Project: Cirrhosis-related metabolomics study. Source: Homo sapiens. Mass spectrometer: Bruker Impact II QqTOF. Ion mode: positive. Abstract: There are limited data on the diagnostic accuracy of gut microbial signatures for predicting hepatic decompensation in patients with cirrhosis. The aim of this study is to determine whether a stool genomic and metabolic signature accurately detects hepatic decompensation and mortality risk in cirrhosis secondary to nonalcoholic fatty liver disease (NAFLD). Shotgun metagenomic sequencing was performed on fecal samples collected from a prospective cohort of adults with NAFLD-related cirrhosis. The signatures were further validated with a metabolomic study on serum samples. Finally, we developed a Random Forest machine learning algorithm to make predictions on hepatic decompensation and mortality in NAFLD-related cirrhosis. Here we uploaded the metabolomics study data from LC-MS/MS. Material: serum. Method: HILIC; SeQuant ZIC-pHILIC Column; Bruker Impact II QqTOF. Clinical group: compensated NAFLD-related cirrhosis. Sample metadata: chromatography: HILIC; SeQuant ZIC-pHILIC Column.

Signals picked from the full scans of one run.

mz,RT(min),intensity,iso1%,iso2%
848.198,5.22,1.2e3,-,-
839.195,5.22,1.1e3,-,-
706.837,5.22,1.0e3,-,-
794.397,5.22,1.0e3,-,-
748.857,5.22,8.2e2,-,-
736.356,5.27,1.8e3,-,-
858.610,5.27,1.7e3,-,-
760.704,5.27,1.6e3,-,-
745.702,5.27,1.4e3,108,-
190.056,5.27,1.4e3,-,-
862.614,5.27,1.3e3,-,-
748.367,5.32,1.8e3,-,-
775.216,5.32,1.5e3,-,-
882.622,5.32,1.5e3,-,-
719.173,5.32,1.4e3,-,-
800.970,5.32,1.4e3,-,-
753.364,5.32,1.3e3,-,-
784.725,5.32,1.3e3,-,-
731.189,5.32,1.3e3,-,-
830.180,5.32,1.2e3,-,-
845.195,5.32,1.2e3,-,-
697.493,5.32,1.1e3,-,-
827.383,5.37,1.9e3,-,-
758.367,5.37,1.8e3,-,-
782.716,5.37,1.8e3,-,-
871.413,5.37,1.6e3,-,-
770.210,5.37,1.5e3,75,-
802.229,5.37,1.5e3,-,-
729.021,5.37,1.3e3,83,-
826.584,5.37,1.3e3,-,-
755.696,5.37,1.1e3,-,-
815.976,5.37,1.1e3,-,-
794.560,5.42,2.2e3,75,-
836.587,5.42,1.9e3,-,-
765.378,5.42,1.8e3,84,-
738.522,5.42,1.8e3,87,-
811.573,5.42,1.7e3,74,-
888.619,5.42,1.7e3,-,-
842.191,5.42,1.7e3,-,-
787.222,5.42,1.7e3,128,-
702.497,5.42,1.6e3,-,-
874.208,5.42,1.6e3,-,-
865.408,5.42,1.6e3,-,-
865.207,5.42,1.6e3,-,-
876.614,5.42,1.6e3,-,-
769.541,5.42,1.5e3,104,-
792.226,5.42,1.5e3,146,-
853.411,5.42,1.5e3,-,-
770.378,5.42,1.5e3,77,-
926.647,5.42,1.5e3,-,-
856.602,5.42,1.5e3,-,-
877.616,5.42,1.5e3,-,-
729.185,5.42,1.4e3,77,-
753.201,5.42,1.4e3,90,-
874.609,5.42,1.4e3,-,-
745.863,5.42,1.4e3,100,-
792.375,5.42,1.4e3,-,-
736.023,5.42,1.3e3,-,-
867.812,5.42,1.3e3,-,-
814.238,5.42,1.3e3,101,-
891.425,5.42,1.3e3,-,-
929.454,5.42,1.3e3,-,-
897.226,5.42,1.3e3,-,-
772.713,5.42,1.3e3,99,-
897.831,5.42,1.3e3,-,-
880.023,5.42,1.2e3,-,-
827.575,5.42,1.2e3,-,-
694.494,5.42,1.2e3,-,-
779.887,5.42,1.2e3,144,-
717.506,5.42,1.2e3,-,-
809.901,5.42,1.1e3,-,-
826.081,5.42,1.1e3,124,-
721.365,5.42,1.1e3,-,-
880.615,5.42,1.1e3,-,-
903.032,5.42,1.1e3,-,-
886.214,5.42,1.0e3,-,-
757.715,5.42,1.0e3,-,-
798.158,5.42,1.0e3,-,-
809.072,5.42,1.0e3,125,-
704.338,5.42,9.9e2,-,-
862.605,5.47,2.4e3,-,-
865.604,5.47,2.2e3,-,-
838.593,5.47,2.0e3,-,-
853.599,5.47,1.9e3,-,-
894.623,5.47,1.8e3,-,-
755.705,5.47,1.7e3,-,-
847.594,5.47,1.7e3,77,-
862.208,5.47,1.7e3,-,-
844.795,5.47,1.7e3,-,-
850.998,5.47,1.6e3,-,-
868.212,5.47,1.6e3,-,-
876.822,5.47,1.6e3,-,-
777.716,5.47,1.6e3,-,-
755.536,5.47,1.6e3,104,-
744.024,5.47,1.6e3,-,-
859.405,5.47,1.5e3,-,-
868.607,5.47,1.5e3,-,-
760.372,5.47,1.5e3,93,-
731.354,5.47,1.5e3,83,-
750.698,5.47,1.5e3,107,-
877.216,5.47,1.5e3,-,-
845.594,5.47,1.4e3,-,-
865.010,5.47,1.4e3,-,-
777.393,5.47,1.4e3,-,-
923.849,5.47,1.4e3,-,-
886.023,5.47,1.4e3,-,-
709.505,5.47,1.4e3,-,-
880.217,5.47,1.4e3,-,-
844.994,5.47,1.4e3,-,-
738.358,5.47,1.4e3,115,-
811.735,5.47,1.4e3,84,-
882.821,5.47,1.4e3,-,-
813.568,5.47,1.3e3,-,-
923.648,5.47,1.3e3,-,-
802.065,5.47,1.3e3,-,-
721.845,5.47,1.3e3,-,-
779.720,5.47,1.3e3,124,-
836.400,5.47,1.3e3,-,-
844.403,5.47,1.3e3,-,-
724.181,5.47,1.3e3,-,-
920.648,5.47,1.3e3,-,-
751.526,5.47,1.3e3,-,-
867.612,5.47,1.3e3,-,-
731.852,5.47,1.2e3,-,-
894.829,5.47,1.2e3,-,-
714.508,5.47,1.2e3,-,-
740.522,5.47,1.2e3,120,-
880.418,5.47,1.2e3,-,-
765.874,5.47,1.2e3,-,-
719.345,5.47,1.2e3,-,-
839.392,5.47,1.1e3,-,-
774.881,5.47,1.1e3,152,-
894.226,5.47,1.1e3,-,-
914.845,5.47,1.1e3,-,-
818.911,5.47,1.1e3,-,-
842.598,5.47,1.0e3,-,-
740.696,5.47,9.6e2,149,-
784.587,5.52,2.6e3,-,-
833.584,5.52,2.5e3,-,-
777.547,5.52,2.4e3,-,-
859.606,5.52,2.3e3,-,-
818.577,5.52,2.3e3,58,-
775.546,5.52,2.2e3,-,-
824.580,5.52,2.1e3,-,-
838.992,5.52,2.0e3,-,-
743.527,5.52,2.0e3,74,-
782.388,5.52,2.0e3,-,-
909.631,5.52,2.0e3,-,-
772.548,5.52,1.9e3,92,-
767.541,5.52,1.9e3,72,-
731.517,5.52,1.9e3,-,-
756.029,5.52,1.9e3,-,-
906.638,5.52,1.8e3,-,-
891.622,5.52,1.8e3,-,-
885.622,5.52,1.7e3,-,-
789.725,5.52,1.7e3,89,-
874.408,5.52,1.7e3,-,-
801.565,5.52,1.6e3,87,-
784.889,5.52,1.6e3,108,-
862.406,5.52,1.6e3,-,-
871.209,5.52,1.6e3,-,-
767.708,5.52,1.6e3,111,-
758.038,5.52,1.6e3,-,-
870.609,5.52,1.6e3,-,-
868.410,5.52,1.6e3,-,-
868.014,5.52,1.6e3,-,-
815.574,5.52,1.6e3,-,-
736.188,5.52,1.6e3,-,-
816.574,5.52,1.6e3,74,-
833.185,5.52,1.5e3,-,-
785.053,5.52,1.5e3,72,-
853.999,5.52,1.5e3,-,-
733.854,5.52,1.5e3,86,-
787.390,5.52,1.5e3,102,-
914.642,5.52,1.5e3,-,-
871.014,5.52,1.5e3,-,-
757.871,5.52,1.5e3,124,-
761.036,5.52,1.5e3,-,-
777.876,5.52,1.5e3,-,-
775.049,5.52,1.5e3,112,-
750.866,5.52,1.5e3,-,-
746.366,5.52,1.5e3,-,-
797.057,5.52,1.5e3,97,-
859.801,5.52,1.5e3,-,-
743.361,5.52,1.5e3,98,-
692.486,5.52,1.5e3,-,-
823.580,5.52,1.5e3,71,-
856.406,5.52,1.5e3,-,-
792.062,5.52,1.4e3,102,-
789.893,5.52,1.4e3,104,-
932.456,5.52,1.4e3,-,-
842.589,5.52,1.4e3,80,-
741.190,5.52,1.4e3,109,-
804.234,5.52,1.4e3,164,-
850.406,5.52,1.4e3,-,-
733.683,5.52,1.4e3,111,-
845.398,5.52,1.4e3,-,-
795.057,5.52,1.4e3,-,-
935.651,5.52,1.3e3,-,-
821.247,5.52,1.3e3,175,-
911.840,5.52,1.3e3,-,-
726.348,5.52,1.3e3,114,-
800.569,5.52,1.3e3,-,-
903.233,5.52,1.3e3,-,-
903.634,5.52,1.3e3,-,-
756.550,5.52,1.3e3,-,-
721.347,5.52,1.3e3,116,-
903.434,5.52,1.3e3,-,-
617.268,5.52,1.3e3,-,-
748.199,5.52,1.3e3,113,-
897.431,5.52,1.2e3,-,-
807.068,5.52,1.2e3,116,-
873.815,5.52,1.2e3,-,-
873.616,5.52,1.2e3,-,-
828.581,5.52,1.2e3,97,-
806.901,5.52,1.2e3,-,-
918.242,5.52,1.1e3,-,-
796.897,5.52,1.1e3,149,-
798.564,5.52,1.1e3,-,-
891.828,5.52,1.1e3,-,-
707.498,5.52,1.1e3,-,-
892.022,5.52,1.1e3,-,-
912.038,5.52,1.1e3,-,-
900.437,5.52,1.1e3,-,-
831.583,5.52,1.1e3,-,-
908.640,5.52,1.1e3,-,-
906.234,5.52,1.0e3,-,-
760.208,5.52,9.9e2,-,-
851.598,5.52,9.4e2,-,-
906.436,5.57,1.7e3,-,-
853.799,5.57,1.7e3,-,-
799.562,5.57,1.6e3,82,-
804.394,5.57,1.6e3,93,-
762.874,5.57,1.5e3,110,-
762.708,5.57,1.5e3,102,-
799.397,5.57,1.5e3,89,-
814.406,5.57,1.4e3,-,-
938.653,5.57,1.4e3,-,-
888.827,5.57,1.3e3,-,-
782.708,5.57,1.3e3,-,-
821.909,5.57,1.3e3,-,-
838.423,5.57,1.3e3,-,-
808.589,5.57,1.2e3,-,-
883.024,5.57,1.2e3,-,-
724.014,5.57,1.2e3,94,-
778.039,5.57,1.1e3,-,-
816.904,5.57,1.0e3,-,-
702.340,5.57,9.2e2,-,-
915.639,5.67,2.2e3,-,-
975.656,5.67,1.3e3,-,-
977.662,5.72,2.0e3,53,-
997.639,5.72,9.8e2,-,-
876.570,5.72,9.6e2,-,-
640.356,5.77,1.9e3,-,-
452.284,5.77,1.7e3,-,-
511.368,5.77,1.2e3,-,-
233.098,5.82,2.1e3,-,-
542.332,5.82,2.0e3,-,-
570.362,5.82,1.7e3,-,-
166.092,5.82,1.5e3,-,-
206.088,5.82,1.4e3,-,-
121.127,5.82,1.4e3,-,-
974.638,5.82,9.7e2,-,-
536.342,5.82,8.2e2,-,-
762.607,5.82,5.1e2,-,-
538.389,5.82,4.8e2,-,-
158.087,5.87,1.7e3,-,-
508.384,5.87,1.6e3,-,-
476.288,5.87,9.0e2,-,-
642.372,5.87,7.4e2,-,-
191.170,5.87,7.2e2,-,-
650.447,5.87,7.0e2,-,-
820.454,5.87,5.2e2,-,-
540.374,5.92,2.4e3,-,-
467.355,5.92,2.3e3,-,-
785.597,5.92,1.9e3,-,-
585.280,5.92,1.6e3,42,-
514.229,5.92,8.4e2,-,-
930.592,5.92,8.0e2,-,-
429.289,5.92,7.2e2,-,-
629.407,5.97,2.0e3,45,-
313.094,5.97,1.6e3,-,-
610.368,5.97,1.3e3,-,-
519.336,5.97,1.2e3,-,-
906.595,5.97,9.3e2,-,-
173.098,5.97,8.5e2,-,-
538.356,5.97,7.2e2,-,-
994.692,5.97,6.0e2,-,-
159.053,5.97,5.9e2,-,-
787.614,6.01,1.9e3,-,-
393.247,6.01,1.9e3,-,-
414.209,6.01,1.8e3,-,-
125.076,6.01,1.4e3,-,-
810.612,6.01,1.1e3,-,-
508.349,6.01,1.0e3,-,-
794.484,6.01,1.0e3,-,-
584.353,6.01,1.0e3,49,-
627.398,6.01,6.1e2,-,-
484.311,6.01,5.8e2,-,-
543.341,6.01,5.3e2,-,-
699.441,6.01,4.9e2,-,-
615.385,6.06,1.8e3,-,-
909.545,6.06,1.6e3,62,-
614.388,6.06,9.7e2,-,-
762.600,6.06,7.3e2,-,-
456.318,6.06,6.6e2,-,-
128.075,6.06,6.1e2,-,-
571.363,6.06,6.1e2,-,-
809.596,6.06,5.9e2,-,-
954.601,6.06,5.4e2,-,-
602.279,6.06,4.4e2,-,-
632.409,6.11,2.1e3,54,-
435.259,6.11,1.4e3,-,-
705.587,6.11,1.2e3,-,-
934.547,6.11,7.7e2,-,-
116.075,6.11,6.9e2,-,-
777.307,6.11,6.2e2,-,-
90.059,6.16,2.0e3,-,-
796.462,6.16,1.3e3,-,-
233.145,6.16,5.1e2,-,-
114.060,6.21,2.5e3,-,-
411.259,6.21,1.6e3,-,-
386.179,6.21,8.4e2,-,-
818.488,6.21,6.3e2,-,-
453.287,6.21,6.1e2,-,-
437.274,6.24,1.1e3,-,-
127.080,6.24,1.0e3,-,-
151.101,6.24,7.0e2,-,-
154.066,6.28,1.5e3,-,-
445.215,6.28,8.8e2,-,-
811.613,6.28,6.8e2,-,-
319.136,6.28,6.4e2,-,-
155.979,6.28,5.8e2,-,-
583.259,6.28,5.2e2,-,-
103.116,6.33,1.1e3,-,-
476.285,6.33,6.9e2,-,-
315.239,6.33,6.1e2,-,-
412.262,6.33,5.9e2,-,-
418.251,6.33,4.3e2,-,-
151.067,6.38,1.8e3,-,-
229.088,6.38,1.1e3,-,-
109.044,6.38,9.8e2,-,-
211.079,6.38,8.8e2,-,-
276.132,6.38,8.6e2,-,-
633.265,6.38,6.9e2,-,-
147.081,6.42,1.2e3,-,-
205.071,6.42,1.2e3,-,-
788.614,6.42,1.1e3,-,-
516.839,6.42,9.4e2,87,-
197.122,6.42,8.8e2,-,-
467.326,6.42,8.5e2,-,-
103.044,6.42,8.5e2,-,-
215.134,6.42,8.2e2,-,-
543.334,6.42,6.9e2,-,-
165.081,6.42,6.3e2,-,-
428.286,6.47,1.9e3,-,-
641.376,6.47,1.2e3,-,-
756.563,6.47,9.7e2,67,-
732.563,6.47,9.5e2,-,-
394.252,6.47,7.1e2,-,-
552.408,6.47,5.0e2,-,-
599.257,6.47,5.0e2,-,-
617.273,6.47,4.9e2,-,-
788.623,6.52,9.8e2,-,-
417.249,6.52,9.7e2,-,-
194.123,6.52,7.5e2,-,-
527.385,6.52,6.8e2,-,-
302.129,6.52,6.3e2,-,-
906.584,6.52,5.9e2,-,-
311.207,6.52,5.8e2,-,-
118.091,6.57,2.5e3,-,-
206.123,6.57,1.1e3,-,-
161.098,6.57,9.9e2,-,-
807.583,6.57,7.8e2,-,-
780.563,6.57,7.8e2,-,-
693.369,6.57,6.2e2,-,-
509.386,6.57,5.9e2,-,-
812.626,6.57,5.4e2,-,-
233.155,6.62,1.1e3,-,-
516.835,6.62,9.8e2,-,-
508.821,6.62,4.4e2,-,-
572.372,6.67,1.3e3,73,-
257.119,6.67,1.3e3,-,-
98.064,6.67,8.9e2,-,-
164.076,6.67,8.5e2,-,-
809.590,6.67,4.8e2,-,-
482.368,6.69,2.4e3,-,-
210.083,6.69,1.3e3,-,-
275.192,6.69,8.7e2,-,-
509.827,6.69,8.3e2,-,-
158.086,6.69,8.3e2,-,-
680.493,6.69,7.5e2,-,-
149.029,6.69,7.0e2,-,-
180.093,6.69,6.2e2,-,-
171.082,6.69,6.1e2,-,-
72.084,6.69,3.9e2,-,-
565.364,6.74,1.2e3,66,-
333.150,6.74,1.1e3,-,-
660.405,6.74,1.0e3,-,-
519.330,6.74,9.7e2,-,-
